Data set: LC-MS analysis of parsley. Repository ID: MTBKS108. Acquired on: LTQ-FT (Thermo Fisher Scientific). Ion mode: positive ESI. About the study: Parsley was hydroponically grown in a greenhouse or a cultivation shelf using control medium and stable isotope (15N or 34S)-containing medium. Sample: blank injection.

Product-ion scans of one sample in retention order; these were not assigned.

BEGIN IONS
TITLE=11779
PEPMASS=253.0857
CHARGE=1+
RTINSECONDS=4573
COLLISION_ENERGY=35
151.0148 100
235.2006 26
238.0185 22
225.1803 17
129.0111 11
197.1229 8
179.0614 7
211.0550 6
195.0918 5
166.9652 5
207.2194 4
239.0455 4
185.1792 3
151.9062 3
END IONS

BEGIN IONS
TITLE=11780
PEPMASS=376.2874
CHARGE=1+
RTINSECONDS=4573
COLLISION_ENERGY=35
340.8632 100
327.1533 54
314.3766 49
135.0885 32
330.3203 28
269.0371 26
348.1748 25
202.8939 20
137.0020 19
277.2388 18
345.1758 17
153.0257 17
312.9531 17
344.2708 16
END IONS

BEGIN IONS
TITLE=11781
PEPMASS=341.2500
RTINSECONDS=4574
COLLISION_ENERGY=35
323.2370 100
247.2818 5
305.0588 3
135.0785 3
120.9328 3
END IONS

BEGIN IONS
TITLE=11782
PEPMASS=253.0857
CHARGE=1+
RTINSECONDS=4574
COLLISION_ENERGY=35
150.9737 100
151.9928 70
237.1152 38
236.1774 28
238.9692 19
226.1419 16
235.1606 14
153.0724 13
180.1749 12
129.9795 10
155.1791 9
122.8723 8
129.0057 8
238.1762 7
END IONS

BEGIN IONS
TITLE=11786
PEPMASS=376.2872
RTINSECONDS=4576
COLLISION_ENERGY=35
358.9753 100
358.1905 89
341.2393 58
314.3398 38
320.1971 28
176.9999 28
289.2344 23
345.1802 22
123.1231 19
331.3738 18
325.1348 17
168.8533 15
129.9305 15
339.2267 15
END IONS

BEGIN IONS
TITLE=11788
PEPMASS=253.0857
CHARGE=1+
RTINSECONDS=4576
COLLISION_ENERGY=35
151.0697 100
152.0775 80
237.2474 54
226.2440 50
236.2645 41
239.0311 37
123.1152 16
95.0102 14
197.1844 12
198.1456 10
129.1154 9
213.1472 9
209.0755 6
219.2654 6
END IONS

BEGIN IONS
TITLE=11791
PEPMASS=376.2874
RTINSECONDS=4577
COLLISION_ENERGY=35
358.6898 100
341.3458 40
182.9951 18
217.2050 12
312.3292 11
262.0227 10
269.0927 10
317.0992 10
301.1553 9
112.9982 9
288.3140 9
198.2354 9
235.0981 8
300.1791 8
END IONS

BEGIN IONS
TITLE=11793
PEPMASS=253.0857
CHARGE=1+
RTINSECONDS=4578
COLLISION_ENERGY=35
151.9692 100
150.9940 93
236.1628 41
237.2367 41
226.1821 18
132.9577 14
128.9547 14
170.0851 13
194.9896 12
168.9452 11
197.1175 11
235.2618 10
95.0188 10
119.0466 9
END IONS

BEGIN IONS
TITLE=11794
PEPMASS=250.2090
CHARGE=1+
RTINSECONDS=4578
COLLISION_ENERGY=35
174.0467 100
204.1041 70
173.0055 53
232.0710 49
116.0704 33
115.0291 26
180.1457 19
190.0272 12
134.0759 9
135.9322 8
152.0329 8
208.9694 7
175.8083 7
204.9551 6
END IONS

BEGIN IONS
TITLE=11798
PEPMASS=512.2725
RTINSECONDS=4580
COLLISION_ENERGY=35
494.2044 100
452.3387 33
495.2239 22
484.9290 20
382.2346 20
466.1111 16
169.1020 15
310.0144 14
380.3326 13
458.9238 10
449.3387 10
470.8437 10
372.2187 10
349.3057 10
END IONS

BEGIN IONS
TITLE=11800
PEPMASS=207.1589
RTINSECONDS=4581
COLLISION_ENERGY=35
151.0496 100
132.9730 47
145.0025 25
89.0154 20
189.0260 11
163.0270 3
107.0489 2
149.0948 2
END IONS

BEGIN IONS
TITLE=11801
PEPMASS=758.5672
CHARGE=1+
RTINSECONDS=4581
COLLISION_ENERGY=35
281.1529 100
429.0800 70
740.5781 65
741.8757 32
490.4685 28
453.3054 26
570.4524 26
411.4120 26
585.2371 25
385.2839 25
512.1354 25
711.9280 24
323.0962 23
251.0705 22
END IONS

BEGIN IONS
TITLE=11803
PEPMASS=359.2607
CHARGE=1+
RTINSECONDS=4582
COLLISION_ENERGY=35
341.2693 100
271.0453 12
342.2046 10
323.3885 8
314.2873 6
123.0172 6
251.3126 5
213.0746 5
298.9169 5
285.1633 5
220.2378 4
315.0993 4
150.9774 4
286.9589 4
END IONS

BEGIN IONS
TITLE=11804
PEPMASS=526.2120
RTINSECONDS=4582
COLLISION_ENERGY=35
508.0690 100
509.1289 93
309.2681 30
484.5798 26
491.2861 24
353.1081 21
459.4107 16
467.0618 15
446.1698 15
328.1631 15
243.2003 15
463.8930 15
493.8811 14
263.2419 13
END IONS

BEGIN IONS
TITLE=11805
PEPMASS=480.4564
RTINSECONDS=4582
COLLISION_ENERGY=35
462.4256 100
463.3252 47
449.9261 29
445.3167 25
381.2690 18
444.6779 17
340.3240 15
364.2159 13
237.1522 13
309.1995 11
409.9853 11
390.3650 10
418.3528 9
379.1349 9
END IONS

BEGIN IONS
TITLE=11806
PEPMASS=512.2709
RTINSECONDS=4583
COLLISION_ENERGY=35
494.4839 100
495.3958 29
484.2192 20
477.0754 20
452.7274 17
242.3015 17
468.1552 15
303.1917 13
466.2627 12
311.0023 12
398.3785 11
298.9711 9
480.7960 9
351.3578 9
END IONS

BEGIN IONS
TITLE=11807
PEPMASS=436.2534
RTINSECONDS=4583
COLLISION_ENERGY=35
418.4349 100
417.4999 29
369.1299 24
313.2195 21
400.2911 15
181.8904 14
347.9094 13
276.9053 13
167.1069 11
419.4015 11
294.1157 10
198.1225 10
164.9857 9
272.8251 9
END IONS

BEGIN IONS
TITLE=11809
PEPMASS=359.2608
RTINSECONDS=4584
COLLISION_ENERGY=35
341.1954 100
251.1709 11
313.2250 9
285.1020 5
271.0570 5
315.7981 4
342.3483 4
270.2865 3
314.3171 3
182.8322 2
323.8562 2
END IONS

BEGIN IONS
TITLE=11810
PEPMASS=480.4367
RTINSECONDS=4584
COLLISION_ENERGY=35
462.3206 100
463.3448 82
387.2724 31
324.3745 28
293.0854 28
343.3644 27
444.4575 23
392.4117 21
420.2878 19
428.1337 18
279.2770 18
294.1509 17
318.2206 14
434.4466 13
END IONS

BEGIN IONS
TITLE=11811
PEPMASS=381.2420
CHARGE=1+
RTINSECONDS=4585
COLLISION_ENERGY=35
363.2592 100
293.2604 10
323.2047 6
345.3369 5
321.1936 5
335.2189 4
208.9860 3
307.0779 3
193.0916 2
122.0344 2
265.1021 2
250.7502 2
305.0556 2
364.1954 2
END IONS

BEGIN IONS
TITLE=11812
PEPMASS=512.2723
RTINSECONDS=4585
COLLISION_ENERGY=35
494.3122 100
477.0210 80
282.2417 66
354.1594 48
308.2744 38
466.3148 32
463.4855 30
421.6642 29
170.1987 29
478.2830 29
408.4251 26
435.1911 26
450.7507 26
209.9904 25
END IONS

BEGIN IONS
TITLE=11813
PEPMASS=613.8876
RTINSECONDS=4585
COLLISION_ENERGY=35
483.4280 100
542.5913 87
595.3915 86
553.4274 73
465.3651 67
367.3829 65
435.1272 57
327.2616 48
596.4548 47
251.2062 45
307.2785 42
539.4916 41
427.6907 39
353.1562 37
END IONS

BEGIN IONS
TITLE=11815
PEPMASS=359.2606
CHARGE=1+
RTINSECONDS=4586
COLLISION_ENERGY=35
341.1300 100
251.1958 12
323.3398 10
233.0872 5
315.2553 5
164.9118 5
313.0515 4
253.2611 3
311.2945 3
263.2687 3
161.0703 3
247.2688 3
342.0229 3
270.9440 3
END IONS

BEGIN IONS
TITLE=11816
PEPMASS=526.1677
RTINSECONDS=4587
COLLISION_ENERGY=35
507.3634 100
508.5336 99
509.2394 60
408.0739 58
337.4177 43
465.4435 33
467.3315 32
510.0582 31
438.3446 27
516.7813 25
502.6046 24
253.1720 24
384.4146 21
280.1530 20
END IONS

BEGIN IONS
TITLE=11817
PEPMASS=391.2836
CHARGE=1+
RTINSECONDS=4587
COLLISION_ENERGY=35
149.0173 100
150.0440 62
374.6818 45
343.0573 19
279.0282 18
279.8712 17
357.0953 14
373.7672 14
137.9812 11
356.2745 8
314.1035 8
312.8550 6
289.2098 6
246.1028 6
END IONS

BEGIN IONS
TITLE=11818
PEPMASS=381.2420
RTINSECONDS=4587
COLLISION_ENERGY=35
363.3119 100
362.6606 12
323.2297 11
293.3034 6
321.3176 5
364.1797 4
335.1834 3
209.0694 3
122.9727 3
267.2410 3
307.3508 3
174.9475 3
221.1423 2
END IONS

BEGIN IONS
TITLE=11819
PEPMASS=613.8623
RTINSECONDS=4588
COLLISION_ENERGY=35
595.7947 100
439.2980 47
425.3972 36
441.3414 35
553.3282 29
385.4717 22
399.1478 22
407.2117 21
540.0064 21
554.6968 20
453.2686 19
365.3940 19
251.2529 18
596.5423 18
END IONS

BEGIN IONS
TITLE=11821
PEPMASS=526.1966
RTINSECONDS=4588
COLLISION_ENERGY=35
508.2209 100
507.2881 97
466.6587 59
509.2415 53
453.3513 38
485.3397 38
452.3780 33
271.1118 27
320.1366 23
468.6597 23
353.6531 22
410.3875 22
428.3464 21
193.0303 21
END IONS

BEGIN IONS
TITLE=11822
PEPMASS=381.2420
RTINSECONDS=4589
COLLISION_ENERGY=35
363.2245 100
364.3502 7
323.1885 7
337.3208 5
209.1290 5
293.1753 4
335.1946 4
321.1865 4
275.1851 3
239.0453 2
168.9033 2
281.2645 2
END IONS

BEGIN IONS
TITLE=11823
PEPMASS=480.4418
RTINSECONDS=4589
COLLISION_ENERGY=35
462.2187 100
463.1917 93
361.1142 44
393.3493 35
444.8660 30
449.1232 29
416.7860 26
396.2139 20
443.9503 20
347.3329 19
262.9453 18
348.3470 17
332.0949 16
437.2022 15
END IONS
